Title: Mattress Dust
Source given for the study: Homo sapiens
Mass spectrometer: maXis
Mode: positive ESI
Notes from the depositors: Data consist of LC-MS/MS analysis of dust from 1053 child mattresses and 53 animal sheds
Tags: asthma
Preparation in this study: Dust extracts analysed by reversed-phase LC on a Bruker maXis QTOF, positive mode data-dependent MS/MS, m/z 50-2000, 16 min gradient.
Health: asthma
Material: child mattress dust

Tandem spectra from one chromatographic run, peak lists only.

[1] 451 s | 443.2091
high: 443.206
mid: 142.938; 363.247
low: 195.062; 275.195

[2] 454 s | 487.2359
high: 487.233
mid: 142.939; 367.280; 419.177; 437.190
low: 352.311; 365.147; 366.156; 383.156; 383.276; 399.180; 401.167; 402.168; 407.274; 408.284; 420.178; 485.215

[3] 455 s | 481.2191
high: 331.215; 357.234; 401.256; 481.215
mid: 145.014; 189.044; 225.153; 233.070; 241.142; 243.162; 259.156; 261.176; 269.182; 287.190; 313.205; 332.220; 349.230; 358.235; 375.241; 376.246; 399.242; 402.259; 403.259; 419.267; 420.274; 437.184; 438.200

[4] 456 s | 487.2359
high: 487.231
mid: 133.087; 142.938; 365.142; 367.288; 383.159; 401.170; 407.279; 419.180; 420.185; 437.191; 438.190
low: 193.069; 195.121; 239.149; 384.161; 424.183

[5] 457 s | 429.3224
high: 429.320
mid: 308.296

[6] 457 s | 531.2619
high: 531.258
mid: 142.939; 411.305; 451.300
low: 412.314

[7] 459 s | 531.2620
high: 531.257
mid: 411.304; 451.297
low: 319.309; 412.316; 529.368

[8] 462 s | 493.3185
high: 493.316
mid: 104.107; 184.073; 295.316
low: 419.177

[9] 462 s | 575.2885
high: 575.285
mid: 455.337; 456.334; 573.404
low: 142.938; 495.333

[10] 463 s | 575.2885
high: 575.284
mid: 455.334; 456.326; 573.398
low: 142.941; 495.327

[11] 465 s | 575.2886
high: 575.283
mid: 455.334; 456.337; 573.399
low: 495.324; 572.359

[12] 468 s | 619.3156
high: 619.310
mid: 499.363; 617.423
low: 265.103; 500.367; 539.358; 540.351; 559.379; 616.377

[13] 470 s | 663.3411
high: 663.336
mid: 661.448
low: 239.086; 543.386; 544.395; 562.398

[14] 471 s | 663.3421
high: 663.336
mid: 661.449
low: 543.384; 544.397; 563.395; 583.382

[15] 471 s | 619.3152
high: 617.424; 619.310
mid: 499.360
low: 177.112; 455.344; 500.362; 501.366; 539.350

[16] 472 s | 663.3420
high: 663.336
mid: 661.449
low: 133.088; 309.134; 543.388; 544.392; 561.404; 563.397; 583.371

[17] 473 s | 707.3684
high: 707.361
mid: 705.472
low: 499.357; 587.403; 588.418; 605.420; 606.430; 607.430

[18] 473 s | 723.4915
high: 723.485
mid: 723.334

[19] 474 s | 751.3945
high: 751.390
low: 631.432; 650.445; 651.454; 749.507

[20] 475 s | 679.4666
high: 679.459
low: 676.741; 677.373

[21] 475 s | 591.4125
high: 591.409
low: 589.390

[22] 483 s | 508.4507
high: 227.175; 282.279; 508.446
mid: 228.178; 283.280; 397.170; 415.179; 433.193; 451.196

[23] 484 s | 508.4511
high: 227.174; 282.277; 508.447
mid: 184.070; 209.166; 228.179; 283.279; 397.173; 415.184; 433.190; 437.182; 451.208; 505.356

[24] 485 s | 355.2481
high: 353.352
mid: 310.308; 355.243
low: 264.267; 265.279

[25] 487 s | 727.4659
high: 727.459

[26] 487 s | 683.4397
high: 683.433

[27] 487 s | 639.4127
high: 639.409

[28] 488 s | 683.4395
high: 683.434

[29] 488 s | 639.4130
high: 639.409
low: 553.301

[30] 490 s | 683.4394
high: 683.436
